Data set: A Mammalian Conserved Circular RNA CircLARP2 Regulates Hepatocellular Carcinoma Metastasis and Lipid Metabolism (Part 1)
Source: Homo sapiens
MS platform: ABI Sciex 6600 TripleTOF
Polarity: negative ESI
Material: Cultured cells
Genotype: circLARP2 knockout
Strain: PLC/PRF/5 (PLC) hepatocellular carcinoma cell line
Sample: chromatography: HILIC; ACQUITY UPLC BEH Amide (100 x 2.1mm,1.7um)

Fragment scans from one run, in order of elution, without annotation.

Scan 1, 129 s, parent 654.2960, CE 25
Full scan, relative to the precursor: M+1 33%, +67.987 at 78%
83.881/305
174.956/1000
248.990/309
301.908/363
304.917/669
455.784/296
550.041/376

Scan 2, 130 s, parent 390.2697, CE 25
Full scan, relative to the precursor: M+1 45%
174.956/370
213.781/194
213.801/452
301.945/310
390.272/1000

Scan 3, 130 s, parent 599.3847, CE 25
78.958/177
142.920/140
152.996/590
168.043/170
174.955/187
203.255/170
241.012/519
283.266/662
315.051/345
539.364/1000

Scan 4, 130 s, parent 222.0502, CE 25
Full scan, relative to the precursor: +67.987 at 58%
145.815/38
154.062/1000
176.045/44
194.042/62
217.950/45

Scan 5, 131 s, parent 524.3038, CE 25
78.958/43
152.995/138
224.070/86
437.269/105
464.316/1000

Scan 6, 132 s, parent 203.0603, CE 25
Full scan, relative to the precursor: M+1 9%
114.938/73
118.966/97
156.999/49
158.997/38
161.013/1000
203.061/242

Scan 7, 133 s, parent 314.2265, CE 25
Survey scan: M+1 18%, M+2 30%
117.483/612
178.949/1000
236.870/546
301.949/815

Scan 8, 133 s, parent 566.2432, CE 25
164.927/348
215.927/40
223.964/337
224.070/99
279.992/90
281.250/693
294.887/58
304.916/44
490.098/33
506.326/512
520.237/1000
566.246/106

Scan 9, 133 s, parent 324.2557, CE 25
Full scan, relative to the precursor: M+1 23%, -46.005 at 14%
83.897/400
128.043/421
174.955/1000
189.008/777
215.199/801

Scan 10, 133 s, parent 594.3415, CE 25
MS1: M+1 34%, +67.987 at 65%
112.985/1000
129.871/98
172.054/91
172.897/99
174.956/84
322.885/93
375.234/265
588.178/85

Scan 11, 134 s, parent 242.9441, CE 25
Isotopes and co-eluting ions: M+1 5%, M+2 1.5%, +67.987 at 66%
146.961/264
174.956/1000

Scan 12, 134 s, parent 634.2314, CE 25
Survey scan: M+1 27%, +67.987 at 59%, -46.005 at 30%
112.985/101
164.927/117
174.956/102
190.003/97
223.964/125
301.954/33
323.886/36
337.953/34
350.666/34
375.231/61
505.193/119
520.239/1000
566.245/91
588.225/186

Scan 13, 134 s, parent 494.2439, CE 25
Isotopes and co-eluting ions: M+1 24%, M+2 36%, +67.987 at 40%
79.923/33
140.012/34
196.038/109
214.754/52
224.070/59
269.250/603
359.285/31
436.285/1000
494.243/186

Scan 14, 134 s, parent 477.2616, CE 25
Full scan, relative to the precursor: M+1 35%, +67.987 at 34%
204.966/44
214.231/115
214.252/48
278.916/204
409.274/1000
477.261/57

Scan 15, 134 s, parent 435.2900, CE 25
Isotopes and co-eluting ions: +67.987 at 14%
78.958/40
110.985/120
113.896/19
174.956/196
176.103/21
196.040/25
214.859/23
214.880/46
289.289/21
304.914/114
403.262/32
435.289/1000

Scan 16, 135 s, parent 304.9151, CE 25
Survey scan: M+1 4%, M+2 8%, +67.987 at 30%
146.961/166
174.956/1000
304.914/33

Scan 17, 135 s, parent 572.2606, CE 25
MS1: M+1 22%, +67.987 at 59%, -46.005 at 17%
196.038/78
436.285/1000
504.263/166

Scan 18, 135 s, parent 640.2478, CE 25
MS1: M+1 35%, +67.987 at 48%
112.985/88
217.265/31
375.233/56
436.285/1000
504.267/175

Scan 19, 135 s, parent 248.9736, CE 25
112.985/952
180.912/165
180.923/88
248.974/1000

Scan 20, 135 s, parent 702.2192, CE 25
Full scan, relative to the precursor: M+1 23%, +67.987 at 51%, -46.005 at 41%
84.974/48
100.029/52
112.985/214
174.956/152
190.004/144
223.966/73
294.885/63
375.236/95
520.238/1000
566.243/78
588.226/483
634.217/74
683.214/73

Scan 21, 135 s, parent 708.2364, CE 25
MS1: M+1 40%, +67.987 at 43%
104.910/51
112.985/287
264.078/62
375.232/62
436.285/1000
443.219/110
504.270/419
640.155/55

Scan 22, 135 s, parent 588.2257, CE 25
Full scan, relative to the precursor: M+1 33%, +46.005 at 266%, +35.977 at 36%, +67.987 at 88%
112.985/47
164.927/202
190.003/117
223.965/276
279.991/72
304.917/36
375.231/116
436.285/120
520.238/1000

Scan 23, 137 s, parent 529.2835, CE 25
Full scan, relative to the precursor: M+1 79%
106.139/963
187.869/912
281.253/943
352.959/1000

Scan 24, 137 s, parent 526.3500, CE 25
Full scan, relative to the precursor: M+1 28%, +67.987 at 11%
377.247/33
466.332/1000
480.250/201

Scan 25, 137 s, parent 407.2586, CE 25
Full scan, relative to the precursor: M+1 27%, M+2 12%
78.958/59
102.914/25
110.985/128
167.011/304
186.930/26
213.976/61
213.996/32
239.239/114
255.759/25
270.885/30
360.866/28
407.258/1000

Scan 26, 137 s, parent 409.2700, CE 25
78.958/20
110.985/99
278.916/36
377.247/34
409.274/1000

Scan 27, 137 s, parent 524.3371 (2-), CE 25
97.398/45
116.587/53
136.259/44
152.995/251
174.955/173
194.667/44
203.973/48
213.854/96
213.876/122
224.071/48
224.225/52
304.915/146
320.886/69
327.234/52
346.066/45
350.161/63
437.271/306
464.244/40
464.316/1000
478.256/73
538.834/57
608.747/53
762.728/58

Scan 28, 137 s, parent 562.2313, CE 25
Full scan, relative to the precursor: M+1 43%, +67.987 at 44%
147.025/203
301.897/336
436.282/1000
494.240/732
534.232/219

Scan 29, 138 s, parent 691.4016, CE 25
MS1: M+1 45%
96.055/746
112.986/724
201.116/1000
284.992/796
624.876/722

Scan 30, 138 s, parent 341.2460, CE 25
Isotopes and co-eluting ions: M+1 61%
204.967/1000
236.285/875
245.749/847

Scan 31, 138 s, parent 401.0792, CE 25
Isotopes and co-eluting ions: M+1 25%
112.985/600
213.873/323
264.934/136
297.751/125
313.099/397
331.111/1000
357.088/589
359.377/159

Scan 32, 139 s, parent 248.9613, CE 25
112.985/1000
180.912/150
180.924/89

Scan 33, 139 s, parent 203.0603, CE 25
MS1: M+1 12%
114.938/73
118.966/114
156.999/58
158.998/48
161.013/1000
203.061/229

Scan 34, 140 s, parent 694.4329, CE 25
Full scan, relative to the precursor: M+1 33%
105.064/87
171.102/1000
255.234/543
634.415/295

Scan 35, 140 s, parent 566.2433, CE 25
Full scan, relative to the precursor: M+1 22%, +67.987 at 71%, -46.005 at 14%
164.926/250
214.201/81
214.224/106
223.965/257
279.991/90
281.250/546
294.890/146
345.267/50
357.111/61
506.325/389
520.237/1000
520.321/57
533.117/49
566.248/143

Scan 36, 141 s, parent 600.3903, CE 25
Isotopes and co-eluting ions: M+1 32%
127.005/157
174.957/168
217.964/260
312.685/136
415.654/147
540.371/1000
579.368/146

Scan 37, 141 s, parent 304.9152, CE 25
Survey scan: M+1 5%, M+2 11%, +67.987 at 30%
146.961/166
174.956/1000
304.914/33

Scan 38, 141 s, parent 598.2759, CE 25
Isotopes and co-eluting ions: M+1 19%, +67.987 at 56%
95.928/50
112.985/51
140.012/64
156.845/50
174.956/121
189.196/57
196.038/58
242.945/93
274.889/53
336.938/56
462.302/1000
530.285/157

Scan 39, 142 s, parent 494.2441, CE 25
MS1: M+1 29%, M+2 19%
105.872/88
269.250/308
277.051/100
301.946/143
436.284/1000
458.303/101
494.246/233

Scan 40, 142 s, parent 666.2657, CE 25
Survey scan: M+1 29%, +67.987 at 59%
87.875/70
107.876/79
112.985/103
166.159/82
174.956/97
199.193/77
213.864/237
462.300/1000
530.284/232
543.726/78
592.180/76

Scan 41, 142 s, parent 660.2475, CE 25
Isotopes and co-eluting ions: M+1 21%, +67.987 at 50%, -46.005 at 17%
102.956/135
112.984/158
164.926/126
174.956/237
223.965/172
304.914/163
546.252/1000
614.244/140

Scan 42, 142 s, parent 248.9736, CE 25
112.985/781
180.912/124
180.923/63
248.974/1000

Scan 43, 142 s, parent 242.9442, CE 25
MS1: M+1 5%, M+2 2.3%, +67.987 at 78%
146.961/276
174.956/1000

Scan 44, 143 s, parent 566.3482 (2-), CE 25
86.387/169
137.981/137
141.515/142
164.927/213
218.023/174
223.966/329
281.250/878
294.888/438
304.917/277
430.867/161
445.050/193
506.326/1000
520.239/958

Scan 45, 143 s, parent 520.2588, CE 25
112.985/290
164.927/389
180.973/138
196.038/229
223.964/197
224.069/155
248.903/140
295.266/1000
304.916/167
316.892/106
436.288/125
462.301/976

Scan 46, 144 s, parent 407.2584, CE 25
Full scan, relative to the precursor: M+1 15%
78.958/89
81.978/90
110.985/160
167.011/434
174.957/104
214.246/166
239.239/94
288.904/87
320.882/86
350.908/86
407.258/1000

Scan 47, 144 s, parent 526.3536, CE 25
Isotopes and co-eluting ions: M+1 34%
174.956/122
214.836/85
322.896/103
466.333/1000

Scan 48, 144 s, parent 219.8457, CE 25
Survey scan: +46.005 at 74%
129.867/68
161.857/79
219.846/1000

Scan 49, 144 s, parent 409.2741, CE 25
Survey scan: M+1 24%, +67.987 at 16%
78.953/22
80.018/23
83.963/24
110.984/96
204.968/25
215.193/44
250.921/37
278.916/112
409.274/1000

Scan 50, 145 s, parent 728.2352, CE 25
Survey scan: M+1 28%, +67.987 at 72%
112.985/414
172.212/304
174.956/443
496.797/355
512.519/513
546.254/1000
606.674/349

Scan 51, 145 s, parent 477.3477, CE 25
154.062/183
168.042/124
278.916/167
301.948/223
409.275/445
477.348/1000
